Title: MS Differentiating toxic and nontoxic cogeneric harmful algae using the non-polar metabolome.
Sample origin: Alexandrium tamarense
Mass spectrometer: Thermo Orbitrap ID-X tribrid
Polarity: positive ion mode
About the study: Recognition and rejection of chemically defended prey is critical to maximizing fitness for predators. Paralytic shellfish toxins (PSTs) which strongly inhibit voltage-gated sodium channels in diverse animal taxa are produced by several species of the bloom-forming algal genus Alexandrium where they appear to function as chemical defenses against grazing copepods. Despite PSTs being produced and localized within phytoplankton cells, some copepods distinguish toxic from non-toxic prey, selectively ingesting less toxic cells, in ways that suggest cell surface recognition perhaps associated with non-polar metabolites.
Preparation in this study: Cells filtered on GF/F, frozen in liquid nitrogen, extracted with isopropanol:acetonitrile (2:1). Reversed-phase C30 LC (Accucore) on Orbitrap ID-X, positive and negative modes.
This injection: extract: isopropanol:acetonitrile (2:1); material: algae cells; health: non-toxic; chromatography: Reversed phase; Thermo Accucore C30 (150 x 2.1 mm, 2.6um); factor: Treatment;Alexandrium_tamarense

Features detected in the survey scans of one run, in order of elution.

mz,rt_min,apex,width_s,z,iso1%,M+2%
242.000,0.73,2.9e6,3,1,4,27
265.016,0.73,1.7e6,3,1,21,-
284.047,0.73,1.6e6,3,1,30,32
261.031,0.73,1.1e6,3,1,22,23
224.990,0.73,8.9e5,3,-,-,-
337.969,0.73,8.2e5,2,1,36,46
243.000,0.73,6.9e5,3,-,-,-
243.020,0.73,6.4e5,3,1,25,35
171.067,0.73,5.9e5,3,-,-,-
357.000,0.73,5.6e5,3,-,-,-
303.078,0.73,3.3e5,3,-,-,-
159.087,0.73,3.1e5,3,-,-,-
254.987,0.74,1.8e6,3,1,25,61
274.018,0.74,1.7e6,3,1,26,63
231.971,0.74,1.5e6,3,1,21,50
244.958,0.74,1.0e6,3,-,-,-
265.986,0.74,9.8e5,2,-,-,-
160.037,0.74,8.6e5,3,1,14,26
227.139,0.74,8.3e5,4,-,-,-
246.955,0.74,8.2e5,2,-,-,-
152.036,0.74,7.9e5,3,-,-,-
160.133,0.74,7.7e5,3,-,-,-
252.144,0.74,7.7e5,4,-,-,-
213.960,0.74,7.0e5,2,-,-,-
157.058,0.74,6.9e5,3,-,-,-
614.385,0.74,5.1e5,4,1,34,-
166.086,0.74,4.4e5,5,-,-,-
169.046,0.74,4.1e5,3,-,-,-
250.950,0.74,4.0e5,3,-,-,-
152.071,0.74,3.6e5,4,-,-,-
189.097,0.74,3.6e5,3,-,-,-
215.958,0.74,3.3e5,2,-,-,-
180.102,0.74,1.8e6,4,-,-,-
202.180,0.74,1.2e6,4,1,13,-
263.989,0.74,1.1e6,3,-,-,-
245.113,0.74,9.5e5,4,1,11,-
190.056,0.74,8.0e5,3,-,-,-
658.411,0.74,6.2e5,4,2,93,-
724.451,0.74,5.9e5,4,2,60,-
636.398,0.74,5.7e5,4,2,81,-
203.022,0.74,5.2e5,3,-,-,-
702.438,0.74,5.0e5,4,2,95,-
193.089,0.74,4.7e5,4,-,-,-
548.346,0.74,3.7e5,3,2,53,-
152.983,0.74,3.5e5,2,-,-,-
184.032,0.75,2.4e6,2,-,-,-
186.029,0.75,1.1e6,2,-,-,-
298.012,0.75,1.0e6,3,-,-,-
828.516,0.75,9.0e5,4,1,36,-
202.042,0.75,8.9e5,3,-,-,-
196.008,0.75,8.2e5,2,-,-,-
287.983,0.75,7.9e5,2,-,-,-
300.009,0.75,7.7e5,2,-,-,-
174.149,0.75,7.6e5,4,-,-,-
203.062,0.75,7.2e5,3,-,-,-
317.043,0.75,5.8e5,2,-,-,-
570.359,0.75,4.4e5,4,2,45,-
746.464,0.75,4.1e5,4,1,25,-
489.314,0.75,4.0e5,4,2,40,-
274.996,0.75,3.9e5,3,-,-,-
445.288,0.75,3.5e5,4,-,-,-
657.367,0.75,3.5e5,3,-,-,-
213.091,0.76,3.0e6,3,1,8,10
171.044,0.76,3.0e6,6,1,11,12
153.034,0.76,2.8e6,7,1,13,16
784.490,0.76,1.3e6,4,1,39,-
349.183,0.76,1.3e6,3,-,-,-
267.014,0.76,1.2e6,3,1,29,25
308.041,0.76,1.1e6,5,1,24,23
285.025,0.76,1.0e6,6,-,-,-
481.262,0.76,8.5e5,3,-,-,-
437.236,0.76,8.5e5,3,1,22,-
305.157,0.76,8.4e5,3,-,-,-
393.210,0.76,8.3e5,3,1,14,-
327.072,0.76,7.8e5,4,-,-,-
166.065,0.76,7.3e5,6,-,-,-
525.288,0.76,7.2e5,3,-,-,-
872.542,0.76,7.0e5,4,1,31,-
680.425,0.76,6.3e5,5,2,59,-
569.314,0.76,6.2e5,3,-,-,-
181.108,0.76,5.3e5,4,-,-,-
333.129,0.76,5.2e5,6,-,-,-
613.340,0.76,5.2e5,3,-,-,-
375.980,0.76,4.8e5,2,-,-,-
592.372,0.76,4.6e5,6,1,31,-
324.973,0.76,3.7e5,4,-,-,-
214.092,0.76,3.6e5,4,-,-,-
380.994,0.76,3.5e5,6,1,36,-
459.280,0.76,3.4e5,4,-,-,-
286.025,0.76,3.4e5,5,-,-,-
165.059,0.76,3.2e5,6,-,-,-
260.113,0.77,2.4e6,4,1,11,-
740.464,0.77,2.3e6,5,1,30,11
331.008,0.77,2.0e6,3,1,23,88
342.038,0.77,1.4e6,2,-,-,-
245.067,0.77,1.3e6,2,-,-,-
465.046,0.77,1.2e6,4,1,30,39
415.254,0.77,6.9e5,4,-,-,-
335.002,0.77,6.5e5,3,-,-,-
455.017,0.77,5.9e5,3,-,-,-
294.170,0.77,5.5e5,5,-,-,-
247.064,0.77,5.2e5,2,-,-,-
280.060,0.77,4.8e5,2,-,-,-
268.083,0.77,4.3e5,2,-,-,-
916.569,0.77,4.0e5,4,1,47,-
345.031,0.77,3.5e5,3,-,-,-
407.028,0.77,3.3e5,3,-,-,-
300.202,0.78,2.8e6,3,1,9,-
453.845,0.78,2.2e6,4,-,-,-
321.137,0.78,2.1e6,3,-,-,-
798.506,0.78,2.0e6,3,1,35,-
371.228,0.78,1.9e6,3,1,15,-
352.066,0.78,1.9e6,3,1,19,15
200.165,0.78,1.5e6,4,-,-,-
239.149,0.78,1.4e6,3,-,-,-
363.199,0.78,1.4e6,3,-,-,-
842.532,0.78,1.1e6,3,1,36,-
407.225,0.78,1.1e6,2,-,-,-
319.173,0.78,1.0e6,3,-,-,-
423.199,0.78,9.7e5,3,-,-,-
312.109,0.78,8.8e5,2,-,-,-
329.134,0.78,8.6e5,6,1,23,-
451.251,0.78,6.5e5,3,-,-,-
495.278,0.78,6.1e5,2,-,-,-
241.079,0.78,5.9e5,3,-,-,-
240.082,0.78,5.8e5,4,-,-,-
332.129,0.78,5.6e5,3,-,-,-
179.074,0.78,5.1e5,7,-,-,-
173.448,0.78,5.1e5,3,-,-,-
511.252,0.78,5.1e5,3,-,-,-
401.262,0.78,5.0e5,5,-,-,-
555.278,0.78,4.9e5,2,-,-,-
504.338,0.78,4.3e5,4,-,-,-
457.015,0.78,4.3e5,3,-,-,-
365.157,0.78,3.8e5,3,-,-,-
450.282,0.78,3.7e5,4,-,-,-
539.304,0.78,3.6e5,2,-,-,-
467.301,0.78,3.6e5,3,2,38,-
195.123,0.78,3.4e5,2,-,-,-
930.585,0.78,3.1e5,3,-,-,-
385.243,0.79,2.2e6,3,-,-,-
430.301,0.79,1.2e6,3,1,25,-
379.173,0.79,1.1e6,2,-,-,-
253.165,0.79,1.1e6,3,-,-,-
207.186,0.79,1.0e6,3,-,-,-
169.111,0.79,9.3e5,3,-,-,-
408.270,0.79,6.9e5,3,-,-,-
696.538,0.79,6.7e5,4,1,56,-
340.259,0.79,6.3e5,3,-,-,-
270.191,0.79,6.2e5,3,-,-,-
429.270,0.79,6.0e5,3,-,-,-
467.225,0.79,5.9e5,2,-,-,-
905.680,0.79,5.9e5,4,1,67,-
328.233,0.79,5.6e5,3,-,-,-
386.257,0.79,5.4e5,3,-,-,-
886.558,0.79,5.2e5,5,1,40,-
460.312,0.79,4.1e5,4,-,-,-
498.401,0.79,3.9e5,4,-,-,-
701.494,0.79,3.8e5,3,1,58,-
592.874,0.79,3.5e5,5,-,-,-
438.264,0.79,3.3e5,3,-,-,-
274.092,0.79,3.2e5,4,-,-,-
386.275,0.80,1.8e6,4,1,15,-
216.123,0.80,1.7e6,3,-,-,-
342.249,0.80,1.4e6,3,1,22,-
242.139,0.80,9.0e5,3,-,-,-
372.259,0.80,7.8e5,4,-,-,-
474.327,0.80,7.8e5,3,-,-,-
416.285,0.80,5.2e5,4,-,-,-
227.175,0.80,4.2e5,2,-,-,-
562.380,0.80,3.9e5,3,-,-,-
173.449,0.80,3.5e5,9,-,-,-
364.244,0.80,3.4e5,3,-,-,-
253.063,0.80,3.3e5,4,-,-,-
213.091,0.81,2.0e6,5,-,-,-
724.570,0.81,1.0e6,4,1,45,-
256.082,0.81,8.2e5,4,-,-,-
518.354,0.81,3.4e5,4,-,-,-
386.269,0.82,4.6e5,3,1,23,-
464.279,0.82,4.0e5,4,-,-,-
233.201,0.82,3.7e5,3,-,-,-
298.222,0.82,3.3e5,3,-,-,-
151.035,0.84,4.9e5,9,1,19,-
256.129,0.85,1.2e6,3,1,11,-
251.185,0.85,5.1e5,3,-,-,-
170.066,0.85,5.0e5,9,-,-,-
376.687,0.85,4.2e5,4,-,-,-
239.103,0.86,2.5e6,3,1,11,-
207.076,0.86,2.2e6,3,1,12,-
326.207,0.86,6.2e5,4,1,19,-
175.050,0.86,6.0e5,4,-,-,-
239.128,0.86,5.0e5,3,-,-,-
375.688,0.86,4.5e5,4,2,38,-
340.223,0.86,3.7e5,4,-,-,-
267.123,0.86,3.3e5,4,-,-,-
387.166,0.86,3.1e6,4,1,24,-
560.343,0.86,1.3e6,3,1,36,-
474.271,0.86,1.0e6,4,1,29,-
344.207,0.86,6.9e5,4,1,21,-
417.223,0.86,6.5e5,4,1,27,-
372.165,0.86,4.1e5,4,1,16,-
340.139,0.86,4.0e5,4,-,-,-
488.287,0.87,1.1e6,4,1,20,-
414.194,0.87,7.3e5,3,1,29,-
383.695,0.87,5.4e5,4,-,-,-
309.227,0.87,4.1e5,4,-,-,-
382.696,0.87,4.0e5,4,2,53,-
1479.007,0.88,4.6e5,3,1,101,55
489.269,0.88,4.0e5,3,-,-,-
181.122,0.88,3.6e5,6,-,-,-
384.238,0.88,3.5e5,4,-,-,-
552.257,0.88,3.3e5,4,-,-,-
222.068,0.88,3.2e5,3,-,-,-
459.252,0.88,3.1e5,3,1,49,-
580.288,0.89,6.0e5,4,1,30,-
534.327,0.89,3.4e5,3,1,35,-
345.272,0.90,2.3e6,3,1,16,-
171.149,0.90,6.3e5,3,-,-,-
351.180,0.90,5.7e5,3,1,29,-
275.139,0.90,5.7e5,3,1,15,-
343.259,0.91,8.4e5,3,1,21,-
237.149,0.91,6.0e5,3,1,14,-
396.238,0.91,5.9e5,4,1,24,-
384.296,0.91,3.4e5,3,-,-,-
376.233,0.92,6.9e5,3,1,18,-
257.128,0.92,5.3e5,3,1,17,-
348.326,0.92,4.9e5,4,1,26,-
445.254,0.93,4.7e5,3,1,22,-
550.387,0.93,4.5e5,4,2,52,-
432.259,0.93,4.1e5,5,1,26,-
528.374,0.94,5.4e5,4,2,50,-
994.688,0.94,5.1e5,4,1,51,18
906.636,0.95,1.3e6,4,1,48,13
950.662,0.95,7.0e5,4,1,47,17
506.361,0.95,6.0e5,4,2,60,-
484.348,0.95,5.9e5,4,2,63,-
462.335,0.95,5.2e5,3,2,43,-
451.165,0.95,3.9e5,5,1,21,-
548.307,0.96,3.1e6,3,1,30,4
774.558,0.96,2.1e6,4,1,45,10
818.584,0.96,2.1e6,4,1,45,11
862.610,0.96,1.7e6,4,1,48,15
398.200,0.96,5.9e5,3,-,-,-
1527.065,0.96,3.3e5,3,1,90,36
730.531,0.97,1.8e6,4,1,38,8
686.505,0.97,1.2e6,4,1,40,8
553.262,0.97,1.1e6,3,1,29,-
642.479,0.97,6.5e5,4,1,38,8
618.385,0.97,6.2e5,3,1,28,-
531.280,0.97,5.1e5,3,1,36,-
263.164,0.97,4.5e5,3,-,-,-
442.337,0.97,3.9e5,4,-,-,-
357.275,0.97,3.7e5,3,1,19,-
619.479,0.98,5.8e5,3,1,39,-
528.353,0.98,4.2e5,4,1,32,-
273.123,0.98,3.1e5,4,-,-,-
228.196,0.98,8.2e5,5,1,16,-
649.467,0.98,3.9e5,7,-,-,-
524.322,1.00,4.9e5,3,1,24,-
552.353,1.00,4.8e5,4,1,35,-
343.188,1.01,1.1e6,3,1,15,-
408.220,1.01,7.9e5,3,1,25,-
257.128,1.01,4.9e5,3,-,-,-
390.210,1.01,4.4e5,3,1,23,-
453.278,1.02,8.7e5,3,1,24,-
495.325,1.02,4.3e5,3,1,26,-
500.379,1.02,3.7e5,4,1,22,-
578.369,1.03,1.1e6,9,1,38,6
965.713,1.03,3.6e5,3,1,71,22
576.353,1.04,9.1e5,4,1,33,-
594.364,1.05,7.0e5,9,1,38,7
376.259,1.07,1.4e6,3,1,25,-
393.286,1.08,2.1e6,3,1,21,-
421.317,1.08,1.7e6,3,1,24,3
446.311,1.08,7.7e5,4,1,19,-
371.290,1.08,7.7e5,3,1,23,-
271.144,1.09,8.3e5,4,1,21,-
269.295,1.10,1.5e6,4,1,19,-
225.196,1.10,5.0e5,3,1,17,-
558.421,1.10,3.5e5,4,1,37,-
710.426,1.10,6.3e5,4,1,50,-
708.411,1.10,3.9e5,22,-,-,-
343.296,1.10,3.5e5,3,1,17,-
682.395,1.11,6.2e5,4,1,49,8
558.385,1.11,3.1e5,3,1,27,-
516.332,1.14,1.7e6,4,1,43,4
702.494,1.14,1.1e6,3,1,64,9
459.249,1.14,9.5e5,4,-,-,-
486.266,1.14,7.8e5,4,1,36,-
397.201,1.14,7.8e5,4,1,26,-
488.301,1.14,7.6e5,3,1,31,4
503.312,1.15,1.6e6,4,1,29,4
437.193,1.15,1.2e6,4,1,21,-
1069.716,1.15,1.0e6,4,1,59,30
442.259,1.15,9.6e5,3,1,23,-
500.301,1.15,7.8e5,3,1,23,-
1086.743,1.15,5.1e5,5,1,79,34
474.285,1.15,3.6e5,3,1,25,-
658.468,1.16,3.7e5,3,1,33,-
244.264,1.17,1.0e6,4,1,15,-
354.984,1.17,4.4e5,3,-,-,-
271.144,1.18,4.6e5,3,-,-,-
432.251,1.19,1.3e6,3,1,22,-
387.193,1.19,7.1e5,2,1,18,-
662.463,1.19,6.3e5,4,1,41,8
332.316,1.20,4.7e5,3,1,29,-
890.641,1.20,4.4e5,6,1,52,19
616.463,1.20,3.4e5,3,1,33,-
346.310,1.20,3.3e5,4,1,21,-
714.536,1.20,3.2e5,5,1,42,-
846.615,1.21,4.6e5,6,1,50,16
758.563,1.21,4.1e5,6,1,49,-
802.589,1.22,4.8e5,6,1,65,16
414.321,1.22,5.4e5,6,1,25,-
958.552,1.23,1.1e6,8,1,55,21
695.325,1.23,9.5e5,3,1,30,6
337.237,1.23,6.9e5,3,1,21,-
277.180,1.23,6.0e5,3,1,15,-
295.190,1.23,4.3e5,3,1,18,-
718.401,1.23,4.1e5,3,1,46,-
655.168,1.23,3.5e5,4,1,39,12
508.327,1.24,1.7e6,3,1,32,-
268.227,1.24,5.4e5,4,1,19,-
244.264,1.25,7.1e5,3,1,14,-
510.342,1.25,3.3e5,3,1,32,-
772.572,1.26,2.9e6,3,-,-,-
814.619,1.26,2.6e6,3,-,-,-
490.374,1.26,1.7e6,3,-,-,-
724.442,1.26,1.1e6,6,1,47,10
562.374,1.26,6.3e5,3,-,-,-
462.343,1.26,5.3e5,3,-,-,-
696.411,1.26,4.3e5,6,1,49,13
271.144,1.27,8.4e5,4,1,14,-
358.259,1.30,7.3e5,3,1,21,-
309.206,1.31,3.8e5,3,1,23,-
1069.716,1.32,1.7e6,4,1,57,26
492.353,1.32,1.4e6,3,1,28,-
1086.743,1.32,5.5e5,4,1,67,25
1051.706,1.32,3.5e5,4,1,73,31
552.411,1.33,1.2e6,4,1,31,-
720.417,1.33,1.1e6,4,1,40,-
304.285,1.33,6.6e5,5,1,19,-
351.253,1.33,6.4e5,3,1,23,-
1091.698,1.33,5.9e5,3,1,64,30
675.359,1.33,4.3e5,3,1,42,21
510.343,1.34,2.9e6,3,1,34,3
508.384,1.34,1.4e6,4,1,32,4
800.604,1.34,8.6e5,2,1,48,-
596.437,1.34,7.2e5,4,1,35,-
420.332,1.34,6.3e5,4,1,22,-
905.505,1.34,4.9e5,4,1,55,23
640.463,1.34,4.0e5,4,1,43,-
923.516,1.34,3.7e5,4,1,41,-
492.390,1.34,3.5e5,4,1,36,-
772.572,1.34,3.4e5,3,-,-,-
304.300,1.34,1.8e6,3,1,25,-
958.552,1.34,1.6e6,3,1,53,16
464.358,1.34,1.3e6,4,1,26,-
448.327,1.34,9.0e5,3,1,21,-
887.494,1.34,5.4e5,3,1,63,13
480.416,1.34,4.4e5,3,1,29,-
448.363,1.34,3.7e5,5,1,28,-
458.342,1.35,4.7e5,3,1,34,-
461.273,1.36,5.6e5,3,-,-,-
877.468,1.37,5.1e5,4,1,43,16
1083.732,1.40,5.1e5,3,1,50,27
546.294,1.40,4.9e5,3,1,28,-
806.438,1.40,4.2e5,3,1,52,-
297.326,1.41,1.3e6,3,1,20,-
536.358,1.43,6.4e5,4,1,32,-
458.288,1.43,6.2e5,3,1,22,-
331.227,1.43,3.8e5,3,1,22,-
500.335,1.43,3.8e5,3,1,21,-
1043.555,1.44,1.3e6,3,1,58,20
257.190,1.44,1.1e6,3,1,18,-
511.290,1.44,9.3e5,3,1,31,-
493.280,1.44,9.2e5,4,-,-,-
512.358,1.44,6.2e5,3,1,32,41
1038.600,1.44,3.6e5,3,1,65,-
239.179,1.44,3.2e5,3,1,21,-
629.347,1.45,4.3e5,5,1,45,12
692.416,1.46,2.3e6,4,1,41,9
637.229,1.46,1.0e6,3,1,40,7
495.295,1.47,3.5e5,3,1,29,-
542.390,1.47,3.4e5,3,1,26,-
525.344,1.49,8.9e5,3,1,27,-
718.401,1.50,1.3e6,4,1,42,10
724.442,1.51,6.2e5,7,1,53,14
480.416,1.51,5.4e5,3,1,32,-
398.326,1.52,6.4e5,3,1,26,-
293.211,1.52,4.8e5,4,1,18,-
335.258,1.52,3.7e5,4,1,31,-
275.201,1.52,3.5e5,4,1,24,-
536.358,1.53,2.8e6,4,1,36,6
388.212,1.53,1.1e6,3,1,26,-
351.253,1.54,3.0e6,3,1,22,-
558.364,1.54,2.9e6,3,1,30,6
513.306,1.54,8.4e5,3,1,34,-
752.473,1.54,6.1e5,6,1,44,15
677.379,1.54,4.0e5,3,1,45,44
